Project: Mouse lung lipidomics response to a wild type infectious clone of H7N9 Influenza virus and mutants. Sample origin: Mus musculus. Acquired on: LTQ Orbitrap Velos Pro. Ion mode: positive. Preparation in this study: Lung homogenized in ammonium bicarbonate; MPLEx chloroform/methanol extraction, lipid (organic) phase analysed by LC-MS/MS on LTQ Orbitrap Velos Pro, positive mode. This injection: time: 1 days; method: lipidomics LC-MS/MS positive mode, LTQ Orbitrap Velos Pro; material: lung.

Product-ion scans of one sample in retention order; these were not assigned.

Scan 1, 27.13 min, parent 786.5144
| m/e | Abundance |
| ---: | ---: |
| 184.0160 | 45 |
| 207.9868 | 4 |
| 313.3297 | 6 |
| 325.0750 | 3 |
| 399.0841 | 4 |
| 473.1812 | 3 |
| 486.4037 | 4 |
| 502.2989 | 3 |
| 516.0137 | 4 |
| 579.5366 | 4 |
| 599.5466 | 4 |
| 601.6538 | 100 |
| 602.5864 | 8 |
| 612.5750 | 3 |
| 614.5952 | 4 |
| 616.2296 | 3 |
| 627.4694 | 4 |
| 644.5991 | 4 |
| 645.6132 | 21 |
| 681.3866 | 4 |
| 688.6127 | 8 |
| 696.7205 | 4 |
| 699.6522 | 5 |
| 705.6072 | 4 |
| 723.8766 | 4 |
| 725.4166 | 5 |
| 726.5150 | 7 |
| 727.4548 | 20 |
| 728.6948 | 6 |
| 738.6941 | 3 |
| 741.5012 | 3 |
| 743.5162 | 6 |
| 750.5468 | 6 |
| 767.7515 | 4 |
| 768.5000 | 37 |
| 769.5940 | 12 |

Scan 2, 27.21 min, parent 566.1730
| m/e | Abundance |
| ---: | ---: |
| 195.0729 | 6 |
| 215.1169 | 5 |
| 223.1176 | 14 |
| 281.0579 | 30 |
| 295.3466 | 8 |
| 297.1653 | 20 |
| 299.1035 | 18 |
| 300.2887 | 5 |
| 313.2973 | 6 |
| 371.1909 | 5 |
| 372.1953 | 15 |
| 381.4684 | 5 |
| 390.3581 | 5 |
| 425.7296 | 6 |
| 448.3843 | 6 |
| 461.1038 | 12 |
| 467.3360 | 12 |
| 468.4861 | 15 |
| 476.4216 | 5 |
| 481.2396 | 6 |
| 483.3059 | 5 |
| 500.4212 | 6 |
| 503.2278 | 26 |
| 503.8860 | 5 |
| 505.5341 | 14 |
| 506.5241 | 18 |
| 507.6104 | 6 |
| 508.4516 | 15 |
| 521.2432 | 100 |
| 530.3340 | 9 |
| 531.4338 | 7 |
| 534.4677 | 6 |
| 547.5507 | 42 |
| 548.4615 | 67 |
| 549.5275 | 35 |
| 557.2054 | 5 |

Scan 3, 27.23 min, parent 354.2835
| m/e | Abundance |
| ---: | ---: |
| 103.0732 | 100 |
| 175.0824 | 67 |
| 267.0222 | 6 |
| 294.1862 | 2 |
| 309.2473 | 4 |
| 336.3854 | 10 |
| 337.2469 | 34 |

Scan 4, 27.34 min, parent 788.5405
| m/e | Abundance |
| ---: | ---: |
| 183.9919 | 26 |
| 603.5670 | 100 |
| 647.5388 | 3 |
| 650.4855 | 2 |
| 711.6505 | 3 |
| 769.9216 | 3 |
| 770.6155 | 34 |

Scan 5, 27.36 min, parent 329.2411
| m/e | Abundance |
| ---: | ---: |
| 174.9669 | 11 |
| 177.1013 | 6 |
| 183.1500 | 4 |
| 187.2070 | 2 |
| 197.1193 | 3 |
| 203.1435 | 2 |
| 213.1408 | 2 |
| 239.2874 | 3 |
| 250.9772 | 42 |
| 251.8230 | 2 |
| 252.9832 | 100 |
| 253.9043 | 5 |
| 255.2333 | 11 |
| 269.2846 | 5 |
| 272.1421 | 2 |
| 284.1703 | 9 |
| 285.0927 | 2 |
| 287.1516 | 3 |
| 311.2774 | 27 |
| 312.2988 | 8 |

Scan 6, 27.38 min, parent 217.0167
| m/e | Abundance |
| ---: | ---: |
| 89.1161 | 6 |
| 99.0806 | 3 |
| 115.0674 | 5 |
| 121.0052 | 5 |
| 123.1254 | 6 |
| 129.0685 | 12 |
| 131.1145 | 3 |
| 133.1060 | 3 |
| 134.9076 | 8 |
| 143.0059 | 3 |
| 147.1803 | 6 |
| 147.8340 | 4 |
| 155.0709 | 71 |
| 156.0322 | 2 |
| 157.0690 | 89 |
| 158.0012 | 10 |
| 158.9648 | 3 |
| 161.1353 | 4 |
| 169.1356 | 3 |
| 171.1718 | 2 |
| 173.0278 | 95 |
| 175.0951 | 11 |
| 176.0143 | 78 |
| 180.9311 | 3 |
| 182.1667 | 4 |
| 185.1683 | 13 |
| 186.1667 | 3 |
| 199.0208 | 100 |
| 200.2313 | 8 |

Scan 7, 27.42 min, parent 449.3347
| m/e | Abundance |
| ---: | ---: |
| 113.0614 | 3 |
| 123.0407 | 6 |
| 154.9340 | 3 |
| 167.1435 | 3 |
| 179.1272 | 5 |
| 201.1225 | 3 |
| 207.1540 | 3 |
| 234.1870 | 4 |
| 239.1508 | 4 |
| 289.2495 | 3 |
| 290.3229 | 4 |
| 291.2839 | 5 |
| 309.3119 | 6 |
| 313.2856 | 11 |
| 320.6567 | 5 |
| 323.3779 | 4 |
| 337.2260 | 6 |
| 339.2483 | 3 |
| 349.2898 | 3 |
| 361.3958 | 4 |
| 365.0575 | 3 |
| 372.2749 | 3 |
| 375.3448 | 8 |
| 385.3239 | 3 |
| 386.3557 | 9 |
| 389.3179 | 15 |
| 391.2754 | 13 |
| 393.0731 | 19 |
| 403.4668 | 13 |
| 404.3104 | 37 |
| 405.2748 | 6 |
| 413.3494 | 6 |
| 431.3897 | 100 |
| 432.3019 | 13 |
| 433.1375 | 18 |
| 440.7405 | 4 |

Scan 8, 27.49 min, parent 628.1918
| m/e | Abundance |
| ---: | ---: |
| 223.0923 | 12 |
| 269.2932 | 7 |
| 281.3033 | 3 |
| 313.3078 | 5 |
| 339.4082 | 5 |
| 341.3770 | 100 |
| 342.3331 | 17 |
| 343.2298 | 5 |
| 355.2098 | 5 |
| 363.3656 | 4 |
| 371.1574 | 27 |
| 389.3236 | 4 |
| 396.4226 | 3 |
| 411.4237 | 3 |
| 415.3389 | 4 |
| 439.3687 | 5 |
| 445.2133 | 8 |
| 453.5085 | 3 |
| 482.4124 | 3 |
| 487.5445 | 3 |
| 506.3222 | 3 |
| 511.5643 | 3 |
| 523.4761 | 5 |
| 547.6234 | 7 |
| 552.0364 | 8 |
| 564.5535 | 5 |
| 565.4952 | 18 |
| 567.7982 | 3 |
| 568.4955 | 5 |
| 569.9633 | 9 |
| 582.2927 | 4 |
| 583.5342 | 12 |
| 593.2700 | 7 |
| 609.6024 | 15 |
| 610.5165 | 38 |
| 611.5175 | 18 |

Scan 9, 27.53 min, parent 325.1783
| m/e | Abundance |
| ---: | ---: |
| 113.0495 | 2 |
| 125.0919 | 4 |
| 137.1736 | 3 |
| 151.1249 | 2 |
| 157.1819 | 2 |
| 163.1692 | 3 |
| 165.1353 | 3 |
| 167.0634 | 4 |
| 179.2151 | 4 |
| 181.1528 | 3 |
| 193.1810 | 6 |
| 207.1506 | 3 |
| 209.1244 | 3 |
| 213.1831 | 6 |
| 214.7948 | 2 |
| 224.8271 | 3 |
| 227.1029 | 3 |
| 237.1228 | 5 |
| 247.1944 | 2 |
| 249.1886 | 4 |
| 251.1595 | 7 |
| 259.2402 | 3 |
| 265.1206 | 10 |
| 267.2824 | 9 |
| 268.1262 | 4 |
| 269.1183 | 3 |
| 271.2561 | 4 |
| 279.2272 | 8 |
| 280.1057 | 5 |
| 281.1867 | 5 |
| 282.2098 | 3 |
| 283.1616 | 6 |
| 289.3633 | 12 |
| 293.2477 | 3 |
| 307.2315 | 100 |
| 308.2922 | 7 |

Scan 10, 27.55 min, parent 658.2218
| m/e | Abundance |
| ---: | ---: |
| 207.0255 | 6 |
| 209.0133 | 9 |
| 222.9973 | 21 |
| 224.0777 | 11 |
| 225.0174 | 15 |
| 267.1067 | 40 |
| 281.2056 | 4 |
| 339.2827 | 4 |
| 355.1370 | 24 |
| 356.1163 | 19 |
| 357.0960 | 29 |
| 371.0530 | 43 |
| 372.0811 | 45 |
| 373.0906 | 100 |
| 392.2960 | 52 |
| 431.1939 | 6 |
| 433.1688 | 4 |
| 445.2446 | 18 |
| 446.2039 | 17 |
| 447.1228 | 50 |
| 459.3956 | 4 |
| 473.3219 | 4 |
| 476.2349 | 4 |
| 517.4614 | 31 |
| 559.4910 | 10 |
| 577.5207 | 6 |
| 579.2783 | 5 |
| 594.5291 | 6 |
| 595.1780 | 38 |
| 598.5347 | 5 |
| 600.5153 | 5 |
| 613.3790 | 9 |
| 623.4888 | 5 |
| 639.6904 | 14 |
| 640.5239 | 34 |
| 641.5495 | 17 |

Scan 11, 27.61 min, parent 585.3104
| m/e | Abundance |
| ---: | ---: |
| 194.9856 | 85 |
| 255.2030 | 9 |
| 295.2761 | 7 |
| 301.1654 | 17 |
| 315.0472 | 7 |
| 329.1790 | 6 |
| 333.1028 | 7 |
| 341.2075 | 13 |
| 358.8034 | 7 |
| 371.1743 | 8 |
| 372.2489 | 7 |
| 373.0879 | 8 |
| 379.2556 | 6 |
| 394.9481 | 6 |
| 423.2164 | 8 |
| 434.3569 | 6 |
| 455.3721 | 10 |
| 469.4735 | 9 |
| 479.2726 | 8 |
| 483.4669 | 9 |
| 487.5193 | 6 |
| 497.3206 | 7 |
| 504.6088 | 9 |
| 511.3998 | 12 |
| 521.3578 | 12 |
| 522.4465 | 37 |
| 525.3336 | 19 |
| 527.2366 | 32 |
| 528.2242 | 6 |
| 539.4661 | 9 |
| 540.4427 | 25 |
| 543.2391 | 7 |
| 549.3341 | 12 |
| 566.6625 | 22 |
| 567.3925 | 100 |
| 568.4025 | 13 |

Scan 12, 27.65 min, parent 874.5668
| m/e | Abundance |
| ---: | ---: |
| 184.1142 | 8 |
| 493.3662 | 4 |
| 575.5850 | 10 |
| 590.1938 | 9 |
| 601.6497 | 8 |
| 603.2365 | 4 |
| 656.3604 | 4 |
| 689.6790 | 90 |
| 701.6156 | 5 |
| 702.5664 | 6 |
| 716.5078 | 4 |
| 726.2191 | 4 |
| 733.5690 | 7 |
| 742.4706 | 5 |
| 756.6683 | 7 |
| 769.5187 | 6 |
| 773.4824 | 8 |
| 776.6667 | 5 |
| 785.6572 | 5 |
| 786.5571 | 8 |
| 787.4543 | 31 |
| 788.4775 | 4 |
| 792.4282 | 5 |
| 797.2709 | 5 |
| 798.4581 | 5 |
| 815.6257 | 31 |
| 816.7061 | 6 |
| 824.6797 | 19 |
| 829.6234 | 8 |
| 838.6399 | 17 |
| 839.6899 | 9 |
| 842.6824 | 16 |
| 844.7986 | 4 |
| 845.4658 | 7 |
| 856.5690 | 100 |
| 857.6610 | 25 |
